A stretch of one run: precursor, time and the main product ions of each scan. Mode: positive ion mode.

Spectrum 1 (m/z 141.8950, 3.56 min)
60.9865 26
61.0781 5
101.0829 3
102.0136 100
103.9545 4
120.0243 11

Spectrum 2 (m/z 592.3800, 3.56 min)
278.0713 56
301.9255 41
315.9549 36
346.4006 67
393.8613 34
407.9471 36
437.0585 52
472.1154 39
474.0521 62
533.2180 100
533.3464 55
551.1663 36
576.3094 41
577.2917 34

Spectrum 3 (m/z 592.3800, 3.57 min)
133.0834 52
257.1751 67
322.9770 55
340.3066 67
373.1053 60
410.9049 67
414.7692 100
422.2355 95
430.2055 89
463.4757 55
470.0926 77
499.5131 60
533.2211 77
578.1663 53

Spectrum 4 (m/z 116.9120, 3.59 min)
116.0633 39
117.0639 100

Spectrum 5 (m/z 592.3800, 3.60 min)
194.0743 38
347.8221 22
393.1792 26
396.0772 38
406.1593 29
432.4417 21
448.0409 22
469.2170 22
516.1827 25
520.9764 100
523.5610 49
527.4203 23
534.2185 33
551.4095 31

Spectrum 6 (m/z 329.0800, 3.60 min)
68.9051 51
101.0757 100
107.0693 38
119.8347 46
159.0736 54
195.9232 46
195.9355 80
197.9298 51
202.8739 61
213.9263 57
217.8164 40
246.8605 38
270.9587 44
278.1105 42

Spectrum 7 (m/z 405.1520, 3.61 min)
117.0658 10
229.0920 11
255.2257 11
271.1421 10
281.2033 27
303.1900 19
313.8961 12
324.9427 19
325.1889 22
325.2091 13
327.2104 99
347.0035 15
348.9109 12
368.2381 100

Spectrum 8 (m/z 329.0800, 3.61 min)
122.9359 32
172.8620 53
182.9820 42
191.9716 67
195.9331 100
197.0000 37
197.9196 63
202.8717 54
218.8837 40
246.8529 82
246.8673 81
254.9399 49
291.9435 67
311.0576 75

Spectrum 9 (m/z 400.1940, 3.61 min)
89.0611 55
133.0871 100
177.1117 23
261.0340 24
273.9592 36
298.0944 64
310.1490 53
315.0491 26
327.2010 60
339.2331 28
343.0385 36
381.0438 23
385.8611 23
400.1949 27

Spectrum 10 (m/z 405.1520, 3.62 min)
214.0616 27
255.1116 27
285.0092 41
303.1888 19
313.1877 19
323.2191 19
325.1897 22
325.2090 30
327.2069 100
353.2527 23
368.2255 27
368.2404 30
368.2578 19
368.2770 23

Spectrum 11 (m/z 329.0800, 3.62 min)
122.9385 45
125.9640 35
172.8665 24
180.0261 25
195.9311 86
197.9272 100
202.8728 23
231.9168 24
246.8634 32
246.8832 28
258.0133 63
288.0367 63
288.9801 28
313.0334 22

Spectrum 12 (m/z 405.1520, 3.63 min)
143.0869 10
221.1865 15
276.8948 10
303.1889 18
323.2141 30
325.1916 20
327.2122 100
327.2303 21
340.3574 13
346.9950 11
363.1146 13
364.9998 23
368.2354 92
370.0456 10

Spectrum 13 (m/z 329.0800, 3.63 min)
195.9310 100
199.1116 26
213.9455 40
217.0883 49
249.0655 32
261.0419 40
265.0465 53
288.0234 58
288.0383 38
288.0542 28
291.0170 29
291.2249 37
312.0595 37
312.1429 40

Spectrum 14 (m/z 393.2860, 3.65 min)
148.1215 9
242.8476 22
248.0826 10
264.9950 9
265.0844 20
268.1847 100
269.1909 17
303.3191 9
308.0518 10
313.1895 13
323.2473 13
335.2736 9
349.0724 10
354.9934 9

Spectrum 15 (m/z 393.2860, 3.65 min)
171.1228 13
173.0996 12
197.1349 14
213.1292 23
268.1799 100
269.1819 20
305.8323 14
313.1970 12
322.1298 15
336.0188 16
349.0588 40
353.0287 19
354.2125 12
369.7260 15

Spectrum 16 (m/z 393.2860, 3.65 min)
173.0962 52
213.1268 22
264.0086 15
268.1829 100
270.1978 13
270.2809 16
302.9577 19
313.1991 14
314.0793 14
331.9095 18
333.1192 15
338.9172 18
354.2240 20
354.9274 18

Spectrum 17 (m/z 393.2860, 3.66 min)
105.0164 10
131.0514 17
174.1024 20
199.1129 15
266.9051 10
267.1743 17
268.1796 100
269.1953 28
284.9832 11
313.1921 26
350.0980 17
354.2165 20
355.2242 14
377.3029 13

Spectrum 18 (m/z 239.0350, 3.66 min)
142.9033 22
156.0236 28
166.9289 15
179.0642 16
183.9338 49
197.0298 25
197.0450 19
197.9296 100
198.0396 24
198.9282 17
215.9351 15
219.2509 15
220.9861 16
221.9890 30

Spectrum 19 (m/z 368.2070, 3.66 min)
171.8959 17
218.0336 16
243.9484 21
269.0133 13
284.9149 38
284.9544 15
299.9866 14
307.9683 16
313.0932 14
327.0844 100
331.0903 24
351.1503 13
352.1490 17
352.9706 15

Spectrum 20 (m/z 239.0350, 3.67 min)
142.9075 31
156.0027 12
159.0071 19
171.0244 18
183.9313 31
187.1062 13
196.9301 21
197.0075 12
197.0381 31
197.9285 100
198.0363 15
199.0139 17
220.9922 37
221.9847 12

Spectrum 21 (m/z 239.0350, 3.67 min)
122.9353 18
132.9901 27
142.9057 34
143.9547 14
155.9813 18
177.0349 23
183.0755 16
183.9417 83
197.9210 83
197.9329 100
205.0919 15
221.9906 16
222.9577 15
239.0332 23

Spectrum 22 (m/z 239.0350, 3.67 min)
111.9865 19
126.0551 34
155.0814 21
160.9188 14
183.9306 47
197.9284 100
197.9386 29
198.0340 21
198.9378 19
199.0193 37
199.0587 13
199.9236 25
200.0454 13
220.9911 17

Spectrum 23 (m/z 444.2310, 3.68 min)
51.9425 19
73.0312 23
87.0394 22
89.0585 57
89.0661 30
133.0881 100
134.0900 22
146.9770 21
177.1070 33
177.1178 24
246.7398 19
371.2259 86
389.7386 30
413.4548 22

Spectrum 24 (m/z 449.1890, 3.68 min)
289.0337 51
290.1820 27
292.9957 100
304.0268 32
366.9903 44
368.7765 76
368.9782 30
368.9955 34
392.8109 55
399.0594 26
404.0645 33
412.2683 37
418.8951 31
420.0905 97

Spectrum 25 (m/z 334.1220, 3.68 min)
127.9615 29
141.9671 33
185.9257 27
193.0007 30
217.8548 28
236.8936 26
241.9667 39
248.8850 68
249.0308 38
275.9552 27
276.9634 100
293.0116 80
318.1018 26
319.1190 33

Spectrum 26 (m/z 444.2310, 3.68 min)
89.0589 100
133.0845 73
177.1085 25
177.1171 34
283.1743 21
293.1656 24
335.9048 26
344.9956 53
357.1107 22
371.2167 24
371.2356 24
405.0655 21
407.2394 25
425.2328 33

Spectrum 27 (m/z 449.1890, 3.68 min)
175.0545 42
229.0645 32
283.9420 38
329.0022 32
333.9432 41
340.0251 38
362.8740 38
363.2918 58
368.9854 100
369.9793 33
408.9830 48
409.0750 34
410.2626 76
411.4064 30

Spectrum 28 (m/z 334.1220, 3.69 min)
105.0656 100
164.8252 34
204.9571 40
217.8630 34
250.9642 79
255.0696 53
255.1224 62
255.9220 39
276.9837 35
293.0224 57
293.0448 47
293.9600 34
294.1144 43
334.1227 52

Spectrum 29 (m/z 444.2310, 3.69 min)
73.0292 54
89.0612 46
133.0826 44
260.9457 60
282.0484 22
289.0883 27
335.1697 18
359.1088 19
361.1960 34
362.9574 30
367.8775 23
371.2323 100
405.1939 34
407.0534 71

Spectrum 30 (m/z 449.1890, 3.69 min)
184.0567 7
231.0581 8
233.9184 17
322.9060 13
323.8976 11
352.9350 31
363.1531 8
366.9232 22
368.9721 12
368.9990 51
407.9885 11
409.2159 9
411.3149 10
449.1884 100

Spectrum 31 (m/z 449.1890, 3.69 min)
96.0394 47
255.0717 52
297.8836 100
335.9411 63
344.8279 53
364.2228 90
366.9376 92
368.9872 56
369.2293 50
370.0006 58
387.1497 76
390.9874 59
410.2492 56
433.1221 48

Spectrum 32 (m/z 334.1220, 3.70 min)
136.0768 55
180.0071 63
181.0082 36
182.8937 60
207.8305 49
217.0965 42
217.8571 35
247.0850 41
248.9711 33
250.9679 37
251.0774 80
253.0997 100
297.1870 40
334.1231 69

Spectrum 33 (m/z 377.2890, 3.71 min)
168.9766 49
183.1165 55
223.0263 49
252.1887 89
260.8338 61
278.8770 55
293.2244 100
298.2758 73
321.0596 49
335.1661 65
336.1635 49
340.2060 66
340.2440 50
362.2963 51

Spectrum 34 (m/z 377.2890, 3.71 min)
155.0095 36
199.1527 24
209.1286 30
223.1557 28
232.0885 27
250.8286 27
251.1824 37
277.9677 33
293.2227 34
299.1674 37
321.0573 31
335.1644 34
340.2116 39
340.2429 100

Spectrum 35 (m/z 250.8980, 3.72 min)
86.9238 77
118.8620 74
131.0710 74
150.9078 72
162.1625 94
168.9453 100
175.0458 74
192.9886 99
193.9924 81
199.1499 74
218.9193 84
226.2102 89

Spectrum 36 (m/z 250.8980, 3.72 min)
153.0534 35
157.1073 38
181.0475 45
192.0840 61
192.9929 93
193.0427 54
195.1176 55
211.0062 40
211.0822 38
218.0693 56
233.9394 47
234.1118 72
235.0013 36
237.1654 100

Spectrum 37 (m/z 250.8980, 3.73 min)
142.0760 31
152.0732 33
155.0837 35
176.0391 28
179.9219 26
184.9474 43
190.0645 100
191.9783 38
195.0589 30
204.9464 29
209.0430 38
211.0529 28
216.1715 30
236.1148 26

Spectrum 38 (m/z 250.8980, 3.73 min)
145.1017 41
152.0551 41
184.9876 46
192.9992 100
208.0873 57
209.0421 74
209.1363 46
210.9886 79
212.0347 56
212.0491 74
213.1484 51
221.0949 47
232.0336 59
237.0297 46

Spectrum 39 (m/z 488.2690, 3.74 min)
73.0304 54
87.0420 22
89.0588 71
133.0847 67
161.0821 26
177.1108 68
205.1057 19
217.0323 48
288.9109 21
345.1017 17
361.3143 17
415.2546 100
443.2348 17
488.2662 69

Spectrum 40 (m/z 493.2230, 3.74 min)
230.9986 8
288.0829 5
299.0760 4
346.8388 6
366.7868 5
367.0632 5
397.1439 5
426.4087 14
446.9380 7
451.1129 6
453.2190 7
453.3156 4
470.9746 9
493.2242 100

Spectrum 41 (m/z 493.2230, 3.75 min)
109.9679 5
153.0477 12
232.9245 5
283.9553 11
287.8586 5
373.0028 11
374.3331 5
388.1523 5
402.0684 5
453.1551 6
453.3205 11
477.2519 6
488.1797 6
493.2209 100

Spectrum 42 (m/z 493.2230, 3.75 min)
193.0048 30
247.2170 16
311.1686 11
325.1133 11
332.1294 15
337.1811 15
337.8326 12
364.3304 12
368.9477 18
394.1230 16
407.8344 15
423.1584 14
435.1113 32
493.2254 100

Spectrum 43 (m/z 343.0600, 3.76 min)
153.0499 13
155.0680 10
171.0263 19
171.0589 7
189.0339 13
193.0813 18
215.0466 7
237.0707 100
244.9757 9
255.0818 42
265.0873 7
281.0902 12
301.0739 8
325.0845 7

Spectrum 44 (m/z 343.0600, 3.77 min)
171.0545 12
189.0338 20
193.0805 23
211.0835 15
233.0542 10
237.0702 100
238.8832 11
255.0793 31
263.0756 11
281.0969 10
301.0761 26
302.0800 12
324.1202 14
325.0816 25

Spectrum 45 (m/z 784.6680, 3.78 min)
88.9990 5
103.0162 5
158.1173 5
168.9388 6
181.0923 6
184.0727 100
185.0776 14
207.1111 6
282.1321 6
508.7561 5
525.5534 7
616.4344 5
652.2409 10
658.3414 5

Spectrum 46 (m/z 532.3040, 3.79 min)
73.0294 100
89.0589 52
133.0839 43
259.2486 20
265.9564 24
281.0400 20
327.2026 28
338.3716 19
365.2648 20
371.2269 39
419.9260 33
459.2797 20
515.0068 20
532.3035 49

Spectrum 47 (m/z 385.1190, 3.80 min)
64.0036 3
127.0249 3
153.0507 6
171.0595 6
197.0401 7
215.0499 5
215.0839 18
241.0682 3
259.0754 100
260.0700 6
260.0867 5
301.3241 3
367.0627 3
367.0881 4

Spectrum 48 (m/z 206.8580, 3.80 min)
84.9637 29
120.9035 18
121.0706 17
128.9467 15
138.9618 68
152.0354 24
166.9594 100
169.0401 41
169.0477 22
170.0681 17
189.1337 41
191.0643 17
195.1010 20
195.1377 22

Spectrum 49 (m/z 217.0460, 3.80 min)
96.9603 48
111.0427 28
128.9528 19
133.0911 33
133.9270 56
137.9843 20
141.0137 19
155.0668 100
159.9971 27
173.0824 29
174.0908 18
176.1098 20
178.0099 37
199.0965 23

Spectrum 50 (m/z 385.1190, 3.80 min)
171.0598 8
172.0663 4
197.0398 5
212.0639 2
215.0468 3
215.0634 2
215.0858 9
216.0825 4
241.0655 10
257.0914 6
259.0749 100
260.0746 7
274.8750 2
345.0206 2

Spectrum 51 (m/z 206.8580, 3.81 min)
96.9552 48
105.0708 22
128.9518 51
138.9652 55
141.9643 42
149.0526 36
149.0644 26
152.0291 23
155.0252 22
162.1339 56
165.9766 23
166.9659 100
167.9307 29
178.0817 27

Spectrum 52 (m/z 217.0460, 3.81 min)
83.0500 14
92.9006 51
96.9620 95
133.9204 36
133.9306 54
137.9883 39
155.0681 100
156.0754 16
160.9576 17
173.0832 15
174.0917 15
178.0181 24
201.0918 21
202.0538 18

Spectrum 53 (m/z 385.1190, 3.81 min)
145.0412 3
171.0588 8
182.0100 3
215.0472 7
215.0845 12
241.0475 3
255.0840 3
257.0992 3
259.0761 100
260.0876 7
261.0752 4
343.0042 3
367.0634 8
368.2492 10

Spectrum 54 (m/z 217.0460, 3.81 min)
92.9002 32
96.9604 34
111.0435 12
133.9281 100
135.9265 11
137.9861 12
141.0097 23
142.0691 12
143.0882 10
155.0675 30
174.9653 27
178.0023 10
178.0140 39
182.9643 15

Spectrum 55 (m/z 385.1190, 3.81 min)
79.0031 7
153.0483 12
171.0588 13
197.0362 17
214.0615 8
215.0869 6
241.0579 17
259.0744 100
260.0765 12
271.0072 8
301.0533 7
305.1495 14
311.0013 7
349.0499 10

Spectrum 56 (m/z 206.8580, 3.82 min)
96.9594 37
120.9556 41
131.9320 32
138.9663 41
148.9657 35
164.0695 41
166.9572 60
166.9739 33
167.9275 32
179.0829 100
179.1074 30
184.9670 33
189.0599 28
193.0461 30

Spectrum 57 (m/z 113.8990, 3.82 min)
52.8814 46
55.4517 100
68.7918 52
91.8047 57
92.7308 78
106.5064 49
112.2467 47

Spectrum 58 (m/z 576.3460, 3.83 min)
70.0984 100
73.0292 56
82.0774 91
89.0582 70
109.9258 71
133.0840 52
133.0926 72
139.9498 59
177.1160 57
245.7857 83
254.0240 68
402.0488 58
504.2913 52
531.2989 59

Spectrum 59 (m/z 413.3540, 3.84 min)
213.0312 28
241.2094 100
244.8380 31
297.1264 31
301.1423 28
310.9339 28
311.1764 27
334.8437 66
338.9380 24
353.2265 81
355.2454 35
356.2363 47
373.0480 27
399.0251 24

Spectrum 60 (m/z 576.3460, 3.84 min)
73.0272 100
89.0600 22
133.0852 84
205.1131 25
325.1149 19
327.8999 17
332.0341 18
375.0067 22
376.1006 25
405.0793 21
446.9730 19
450.8698 17
473.9736 19
533.2822 26

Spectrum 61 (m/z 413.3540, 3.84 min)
188.1440 69
199.1507 100
219.0849 66
307.2246 78
331.9697 57
334.8427 57
353.2270 91
354.2318 56
355.2377 67
364.9482 92
373.2502 56
384.0985 64
395.0611 79
407.8971 62

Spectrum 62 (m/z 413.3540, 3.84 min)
255.2044 55
258.9123 50
284.9108 52
286.8485 57
288.9001 47
293.2000 72
293.7344 53
299.8423 68
301.1505 45
332.0482 66
353.2148 50
353.2342 49
355.2421 100
373.0212 81

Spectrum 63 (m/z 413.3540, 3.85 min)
163.1127 43
268.8817 46
270.0230 62
272.1333 99
285.1855 87
300.1298 69
302.7851 51
332.0953 50
343.0869 49
350.1735 69
355.2383 75
366.2354 58
373.2628 51
413.3592 100

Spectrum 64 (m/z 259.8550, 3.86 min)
100.0216 9
132.9884 18
133.0026 100
151.1384 12
160.9594 25
168.0269 10
171.0606 9
178.9678 12
204.9528 57
206.9904 9
207.0925 12
213.0817 17
216.0383 12
222.9598 23

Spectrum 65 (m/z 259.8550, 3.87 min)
100.9559 15
132.9996 70
140.0743 17
141.0202 16
160.9582 18
160.9684 25
177.9687 14
178.9131 14
178.9622 15
202.7605 13
202.9210 14
204.9493 100
222.9540 38
243.9676 15

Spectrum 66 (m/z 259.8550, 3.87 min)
103.0028 12
127.0359 10
133.0034 100
159.0217 15
160.9589 11
176.9650 34
199.1425 13
200.9013 11
201.9313 14
204.9507 58
215.0896 12
219.0569 11
221.0489 20
235.0520 12

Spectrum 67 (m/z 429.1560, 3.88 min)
194.0981 27
204.0276 27
241.8324 36
257.0959 34
258.1019 28
305.1953 23
316.9944 22
333.2048 22
346.0551 22
347.1808 22
351.2107 100
355.0672 22
391.1582 25
429.1602 52

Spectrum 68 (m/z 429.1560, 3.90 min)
155.0732 69
160.9897 34
173.0739 21
217.1174 71
275.0977 18
303.1786 22
303.1924 29
315.2137 20
338.0284 21
346.9810 20
348.9989 25
349.1982 50
351.2076 100
389.1766 48

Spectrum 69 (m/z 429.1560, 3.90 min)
155.0739 44
173.0820 22
204.0948 15
217.1046 28
303.1858 14
306.9141 14
318.1463 15
321.0011 14
347.1770 26
349.0078 14
351.2122 100
355.2436 47
413.1154 23
429.1577 50

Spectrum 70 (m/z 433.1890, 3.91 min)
111.0439 31
155.0692 100
173.0823 19
303.1872 22
305.1977 23
336.0956 21
349.1917 30
351.2127 99
352.2125 19
353.2269 66
389.1898 28
393.2906 59
393.3105 17
396.2671 17

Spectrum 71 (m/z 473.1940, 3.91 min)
229.0889 5
259.0762 9
316.9956 3
347.1245 3
351.1313 5
368.0346 3
375.1555 4
391.1969 4
393.2168 4
415.1462 3
415.1849 10
433.1946 10
434.1949 6
473.1952 100

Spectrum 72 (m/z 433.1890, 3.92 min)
155.0696 18
243.1434 18
269.1398 14
305.2129 13
311.1715 12
332.0005 11
349.1928 16
351.2137 100
352.2141 17
353.2274 60
389.1893 13
391.1834 10
396.2719 27
418.1620 13

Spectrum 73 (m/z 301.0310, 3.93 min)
129.8810 34
172.8576 100
180.9127 29
211.0014 27
217.8538 35
219.9766 29
221.0055 24
247.1227 27
254.9265 23
260.0622 61
263.0428 34
276.1577 42
283.0534 29
286.1773 23

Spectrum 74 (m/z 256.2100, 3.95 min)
67.0014 18
82.9573 13
89.0188 15
113.8558 13
133.0014 100
155.9045 14
163.2005 14
174.9662 14
204.0480 17
206.2372 14
213.1103 13
225.8811 22
227.0948 16
253.9865 20

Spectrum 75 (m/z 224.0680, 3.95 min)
56.9415 5
90.0188 5
97.9683 100
100.9299 5
113.9635 18
124.8936 5
125.1206 4
140.0319 4
141.9607 37
142.9059 24
142.9642 3
165.0901 3
165.9205 4
183.9324 22

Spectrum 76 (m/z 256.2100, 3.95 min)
121.9725 8
132.0811 8
133.0025 100
154.0058 7
157.9749 10
159.0672 7
173.8748 10
199.0189 8
200.9199 8
214.0694 18
215.0474 13
216.0654 9
216.9084 8
247.2819 32

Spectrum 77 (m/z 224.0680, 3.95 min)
56.9432 4
97.9694 100
98.9735 4
99.9704 3
100.9312 3
113.9613 6
124.8951 10
141.9584 31
142.9053 11
142.9552 2
162.9847 2
182.9824 2
183.9337 10
206.0142 3

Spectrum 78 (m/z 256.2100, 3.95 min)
133.0020 100
166.9457 20
168.9925 9
173.9559 9
175.0956 13
197.0767 10
197.8746 13
198.0206 10
199.1503 17
214.0493 13
214.1261 10
217.9569 32
241.0716 11
242.0765 15

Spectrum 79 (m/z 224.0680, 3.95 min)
56.9410 8
96.9699 3
97.9692 100
98.9729 4
99.9740 3
100.9316 5
113.9630 10
124.8944 7
138.9632 5
141.9596 39
142.9063 9
143.9722 5
183.9339 21
207.0321 4

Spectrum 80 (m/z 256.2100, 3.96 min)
133.0007 100
145.0489 39
159.9174 38
176.9313 56
183.9533 30
186.9119 38
186.9573 31
196.8953 31
197.0354 39
205.9085 34
218.9060 37
219.0573 44
236.9035 29
241.0620 29

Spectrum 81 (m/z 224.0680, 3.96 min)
56.9428 3
93.0690 4
97.9697 100
98.9709 3
99.9719 6
113.9642 12
124.8993 4
140.9553 5
141.9575 53
142.9057 20
144.9633 3
160.9149 4
165.0522 4
183.9307 18

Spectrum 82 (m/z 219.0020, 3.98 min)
82.9217 18
95.9752 69
96.9595 100
139.9627 34
141.0127 30
146.9479 27
157.8654 28
158.9314 29
162.9176 34
171.1568 22
175.0519 20
178.0113 43
182.0602 20
201.0526 22

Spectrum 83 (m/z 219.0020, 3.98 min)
95.9708 16
95.9799 17
96.9589 100
97.9677 22
115.0532 15
135.0465 31
136.9225 29
137.9935 15
160.0005 40
178.0121 33
178.9502 24
181.0180 17
201.0407 72
205.0506 15

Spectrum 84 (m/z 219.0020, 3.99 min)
94.9002 20
95.9738 20
96.9612 100
97.0616 33
97.9700 37
114.9700 22
137.9850 77
138.9623 25
163.0376 14
176.9531 27
177.0576 37
178.0105 23
201.0412 44
201.0517 45

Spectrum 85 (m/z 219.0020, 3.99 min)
95.9728 10
96.9627 100
97.9699 11
137.9933 19
141.0000 10
141.0129 23
142.0168 10
142.0628 10
159.9981 12
178.0029 11
178.0161 15
179.9860 16
201.0415 18
201.0516 15

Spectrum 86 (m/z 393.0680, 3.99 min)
52.9768 37
120.8639 39
173.0945 60
173.1765 59
207.9123 73
245.2326 33
268.1787 50
268.2558 39
268.2797 33
269.1926 82
308.9951 37
313.1934 39
349.0555 100
355.1105 32

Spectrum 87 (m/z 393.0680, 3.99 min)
143.0856 13
173.0948 100
174.0990 21
201.1198 14
253.1564 18
268.1700 31
268.1877 21
276.8858 14
283.0290 17
311.1841 12
313.1944 16
339.0820 21
349.0560 15
354.2217 22

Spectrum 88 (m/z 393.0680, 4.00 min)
138.1341 20
152.9641 27
173.0926 100
173.1025 55
212.1593 20
246.8609 22
268.1906 53
311.1647 23
313.2027 35
348.0488 24
349.0567 36
354.2243 22
355.2347 22
365.1265 20

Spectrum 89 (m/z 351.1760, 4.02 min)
180.8923 16
184.0174 16
194.0712 22
219.0785 22
251.1306 19
263.1055 28
265.0443 27
271.1439 17
281.0769 17
292.9284 19
308.9554 19
309.1076 19
311.0569 100
313.1958 18

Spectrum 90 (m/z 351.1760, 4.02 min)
179.8618 13
194.0774 18
203.8877 14
219.0743 22
239.0545 14
268.0650 20
271.1511 25
272.8853 17
311.0475 100
311.1466 15
312.0598 39
312.1730 19
312.3319 13
336.1210 20

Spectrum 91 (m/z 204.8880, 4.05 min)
56.0180 87
67.9684 55
72.0092 49
84.9639 45
93.9976 40
96.9234 39
138.9708 34
166.9601 100
175.1547 33
178.1743 48
197.7771 31

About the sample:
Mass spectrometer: Xevo TQ MS
Sample: run type: blank
Study: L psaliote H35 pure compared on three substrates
